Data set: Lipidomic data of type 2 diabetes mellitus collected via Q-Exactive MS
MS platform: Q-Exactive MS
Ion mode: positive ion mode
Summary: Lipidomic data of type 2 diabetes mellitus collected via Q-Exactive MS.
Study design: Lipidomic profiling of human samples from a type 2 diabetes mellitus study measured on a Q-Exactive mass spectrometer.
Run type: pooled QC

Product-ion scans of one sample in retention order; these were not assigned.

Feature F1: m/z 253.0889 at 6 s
  Mz 59.061 | h 100
  Mz 116.968 | h 48
  Mz 195.036 | h 45
  Mz 108.927 | h 28
  Mz 168.984 | h 14
  Mz 132.963 | h 8
  Mz 126.937 | h 3
  Mz 134.979 | h 2
  Mz 150.955 | h 2
  Mz 211.030 | h 2
  Mz 193.003 | h 2
  Mz 152.988 | h 1

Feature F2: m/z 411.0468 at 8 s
  Mz 217.018 | h 100
  Mz 59.061 | h 23
  Mz 92.022 | h 17
  Mz 155.011 | h 3
  Mz 120.030 | h 3
  Mz 52.973 | h 2

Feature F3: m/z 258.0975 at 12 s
  Mz 217.018 | h 100
  Mz 258.097 | h 84
  Mz 106.065 | h 14
  Mz 104.107 | h 4
  Mz 229.986 | h 3
  Mz 82.066 | h 3
  Mz 53.912 | h 2

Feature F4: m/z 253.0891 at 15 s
  Mz 59.061 | h 100
  Mz 116.968 | h 44
  Mz 195.036 | h 39
  Mz 108.927 | h 27
  Mz 168.984 | h 16
  Mz 132.963 | h 7
  Mz 126.937 | h 4
  Mz 211.031 | h 2
  Mz 150.956 | h 1
  Mz 152.989 | h 1

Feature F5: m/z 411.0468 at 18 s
  Mz 217.018 | h 100
  Mz 92.023 | h 20
  Mz 59.061 | h 19
  Mz 246.880 | h 4
  Mz 59.050 | h 4
  Mz 175.914 | h 4
  Mz 53.053 | h 3

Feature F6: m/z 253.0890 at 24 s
  Mz 59.061 | h 100
  Mz 195.036 | h 47
  Mz 116.968 | h 45
  Mz 108.927 | h 33
  Mz 168.984 | h 20
  Mz 132.963 | h 7
  Mz 126.937 | h 4
  Mz 193.003 | h 2
  Mz 211.031 | h 2
  Mz 150.973 | h 2
  Mz 98.985 | h 2
  Mz 196.040 | h 1
  Mz 134.979 | h 1
  Mz 239.881 | h 1

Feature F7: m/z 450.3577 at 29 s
  Mz 60.082 | h 100
  Mz 59.061 | h 60
  Mz 149.024 | h 25
  Mz 92.021 | h 21
  Mz 201.775 | h 9
  Mz 150.027 | h 8
  Mz 159.889 | h 8
  Mz 299.996 | h 7
  Mz 141.960 | h 7
  Mz 244.772 | h 6

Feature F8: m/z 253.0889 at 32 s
  Mz 59.061 | h 100
  Mz 116.968 | h 45
  Mz 195.036 | h 42
  Mz 108.927 | h 22
  Mz 168.984 | h 14
  Mz 132.963 | h 8
  Mz 126.937 | h 4
  Mz 150.955 | h 2
  Mz 92.021 | h 2
  Mz 211.030 | h 2
  Mz 98.985 | h 2
  Mz 123.060 | h 1
  Mz 152.839 | h 1

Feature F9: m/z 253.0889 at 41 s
  Mz 59.061 | h 100
  Mz 116.968 | h 47
  Mz 195.036 | h 47
  Mz 108.927 | h 32
  Mz 168.984 | h 19
  Mz 132.963 | h 11
  Mz 126.937 | h 5
  Mz 193.002 | h 3
  Mz 150.956 | h 2
  Mz 98.984 | h 2
  Mz 211.030 | h 2
  Mz 152.989 | h 1
  Mz 141.103 | h 1
  Mz 181.111 | h 1

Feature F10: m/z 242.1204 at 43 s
  Mz 242.120 | h 100
  Mz 106.065 | h 37
  Mz 98.975 | h 12
  Mz 116.986 | h 5
  Mz 214.088 | h 3
  Mz 199.122 | h 3
  Mz 209.964 | h 2
  Mz 223.975 | h 2
  Mz 84.980 | h 2

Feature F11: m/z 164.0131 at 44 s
  Mz 121.966 | h 100
  Mz 62.930 | h 18
  Mz 140.991 | h 8
  Mz 122.998 | h 5
  Mz 135.044 | h 5
  Mz 142.034 | h 4
  Mz 132.081 | h 4
  Mz 92.021 | h 4
  Mz 120.081 | h 3
  Mz 79.880 | h 3
  Mz 80.050 | h 3

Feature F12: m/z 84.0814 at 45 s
  Mz 53.003 | h 100
  Mz 84.081 | h 66
  Mz 55.055 | h 48
  Mz 55.019 | h 12
  Mz 54.011 | h 11
  Mz 67.990 | h 9
  Mz 56.050 | h 7
  Mz 51.053 | h 6
  Mz 75.097 | h 5

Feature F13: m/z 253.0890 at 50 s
  Mz 59.061 | h 100
  Mz 116.968 | h 46
  Mz 195.036 | h 42
  Mz 108.927 | h 23
  Mz 168.984 | h 16
  Mz 132.963 | h 8
  Mz 126.937 | h 5
  Mz 92.021 | h 3
  Mz 193.003 | h 2
  Mz 150.956 | h 2
  Mz 81.071 | h 1
  Mz 211.810 | h 1

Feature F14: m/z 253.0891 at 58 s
  Mz 59.061 | h 100
  Mz 116.968 | h 49
  Mz 195.036 | h 41
  Mz 108.927 | h 22
  Mz 168.984 | h 15
  Mz 132.963 | h 9
  Mz 126.937 | h 2
  Mz 150.956 | h 2
  Mz 211.030 | h 2
  Mz 193.003 | h 2
  Mz 134.979 | h 1
  Mz 193.020 | h 1
  Mz 196.040 | h 1
  Mz 152.989 | h 1

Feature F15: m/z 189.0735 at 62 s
  Mz 149.023 | h 100
  Mz 189.073 | h 48
  Mz 88.022 | h 9
  Mz 106.065 | h 9
  Mz 90.018 | h 6
  Mz 167.024 | h 6
  Mz 121.029 | h 5
  Mz 65.013 | h 3
  Mz 50.034 | h 3

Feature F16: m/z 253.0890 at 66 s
  Mz 59.061 | h 100
  Mz 195.036 | h 45
  Mz 116.968 | h 44
  Mz 108.927 | h 26
  Mz 168.984 | h 20
  Mz 132.963 | h 9
  Mz 126.937 | h 7
  Mz 150.956 | h 4
  Mz 211.030 | h 3
  Mz 193.002 | h 2
  Mz 60.064 | h 1
  Mz 152.988 | h 1
  Mz 134.978 | h 1
  Mz 163.077 | h 1

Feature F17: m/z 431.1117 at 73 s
  Mz 116.968 | h 100
  Mz 237.083 | h 54
  Mz 195.036 | h 53
  Mz 85.065 | h 6
  Mz 396.803 | h 5
  Mz 213.029 | h 5
  Mz 152.864 | h 5
  Mz 264.929 | h 4

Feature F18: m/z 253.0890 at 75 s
  Mz 59.061 | h 100
  Mz 116.968 | h 47
  Mz 195.036 | h 46
  Mz 108.927 | h 23
  Mz 168.984 | h 18
  Mz 132.963 | h 8
  Mz 150.956 | h 4
  Mz 92.022 | h 4
  Mz 126.937 | h 2
  Mz 211.030 | h 2
  Mz 193.004 | h 1
  Mz 196.040 | h 1
  Mz 117.971 | h 1
  Mz 152.988 | h 1

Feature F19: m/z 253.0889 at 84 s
  Mz 59.061 | h 100
  Mz 116.968 | h 46
  Mz 195.036 | h 42
  Mz 108.927 | h 28
  Mz 168.984 | h 22
  Mz 132.963 | h 9
  Mz 126.937 | h 5
  Mz 193.003 | h 2
  Mz 150.956 | h 2
  Mz 98.985 | h 2
  Mz 92.025 | h 2
  Mz 89.125 | h 2
  Mz 193.085 | h 1
  Mz 211.033 | h 1

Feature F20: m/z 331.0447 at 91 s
  Mz 331.045 | h 100
  Mz 287.055 | h 88
  Mz 225.054 | h 63
  Mz 243.065 | h 43
  Mz 56.966 | h 42
  Mz 305.065 | h 25
  Mz 269.044 | h 25
  Mz 181.064 | h 21
  Mz 199.075 | h 20
  Mz 261.076 | h 11
  Mz 125.107 | h 9
  Mz 251.033 | h 8
  Mz 169.064 | h 8
  Mz 126.023 | h 8

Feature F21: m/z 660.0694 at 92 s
  Mz 315.067 | h 100
  Mz 660.069 | h 37
  Mz 58.066 | h 22
  Mz 271.078 | h 14
  Mz 316.069 | h 11
  Mz 616.080 | h 10
  Mz 488.044 | h 9
  Mz 405.011 | h 7
  Mz 255.046 | h 6
  Mz 229.067 | h 6
  Mz 557.064 | h 6
  Mz 183.098 | h 6
  Mz 289.088 | h 5
  Mz 227.088 | h 5

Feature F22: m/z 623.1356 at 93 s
  Mz 331.044 | h 100
  Mz 287.055 | h 45
  Mz 623.134 | h 33
  Mz 243.065 | h 19
  Mz 225.054 | h 18
  Mz 269.044 | h 17
  Mz 305.066 | h 17
  Mz 349.177 | h 13
  Mz 199.075 | h 6
  Mz 92.023 | h 6
  Mz 331.005 | h 5
  Mz 332.048 | h 4
  Mz 56.966 | h 4
  Mz 181.066 | h 4

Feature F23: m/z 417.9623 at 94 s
  Mz 381.024 | h 100
  Mz 382.019 | h 25
  Mz 112.896 | h 24
  Mz 199.990 | h 23
  Mz 361.019 | h 16
  Mz 346.010 | h 14
  Mz 191.041 | h 10
  Mz 92.021 | h 9
  Mz 302.019 | h 8
  Mz 323.019 | h 7
  Mz 62.982 | h 7
  Mz 80.948 | h 6
  Mz 112.100 | h 6
  Mz 269.047 | h 4

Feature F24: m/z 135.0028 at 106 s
  Mz 135.003 | h 100
  Mz 62.982 | h 20
  Mz 91.054 | h 4
  Mz 88.757 | h 3
  Mz 104.845 | h 3

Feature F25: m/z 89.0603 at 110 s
  Mz 72.045 | h 100
  Mz 70.066 | h 83
  Mz 89.060 | h 81
  Mz 72.081 | h 25

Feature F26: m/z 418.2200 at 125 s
  Mz 119.086 | h 100
  Mz 120.089 | h 70
  Mz 121.092 | h 19
  Mz 135.080 | h 3
  Mz 91.055 | h 3
  Mz 136.084 | h 3
  Mz 107.086 | h 2
  Mz 92.058 | h 2
  Mz 133.065 | h 1
  Mz 108.089 | h 1
  Mz 69.034 | h 1
  Mz 137.086 | h 1

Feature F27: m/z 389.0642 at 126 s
  Mz 195.036 | h 100
  Mz 116.968 | h 83
  Mz 89.060 | h 11
  Mz 371.227 | h 7
  Mz 133.086 | h 6
  Mz 371.055 | h 4
  Mz 134.979 | h 3
  Mz 105.070 | h 3
  Mz 196.040 | h 3
  Mz 152.989 | h 3
  Mz 106.073 | h 2
  Mz 372.230 | h 2
  Mz 177.111 | h 1
  Mz 117.971 | h 1

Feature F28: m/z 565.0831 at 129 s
  Mz 195.036 | h 100
  Mz 371.054 | h 66
  Mz 116.968 | h 61
  Mz 89.060 | h 15
  Mz 329.007 | h 8
  Mz 133.086 | h 7
  Mz 310.996 | h 7
  Mz 268.950 | h 7
  Mz 547.329 | h 6
  Mz 92.021 | h 4
  Mz 151.098 | h 4
  Mz 118.984 | h 4
  Mz 353.042 | h 4
  Mz 372.057 | h 4

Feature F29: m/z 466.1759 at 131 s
  Mz 393.086 | h 100
  Mz 337.023 | h 60
  Mz 449.148 | h 57
  Mz 83.050 | h 25
  Mz 57.071 | h 7
  Mz 394.091 | h 7
  Mz 450.151 | h 5
  Mz 175.016 | h 4
  Mz 89.060 | h 3
  Mz 260.990 | h 3
  Mz 151.016 | h 2
  Mz 338.028 | h 2
  Mz 393.034 | h 2
  Mz 163.016 | h 2

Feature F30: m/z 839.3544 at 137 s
  Mz 453.167 | h 100
  Mz 425.149 | h 53
  Mz 454.170 | h 12
  Mz 92.019 | h 6
  Mz 92.024 | h 5
  Mz 700.714 | h 3
  Mz 145.070 | h 3
  Mz 183.831 | h 3
  Mz 365.436 | h 3
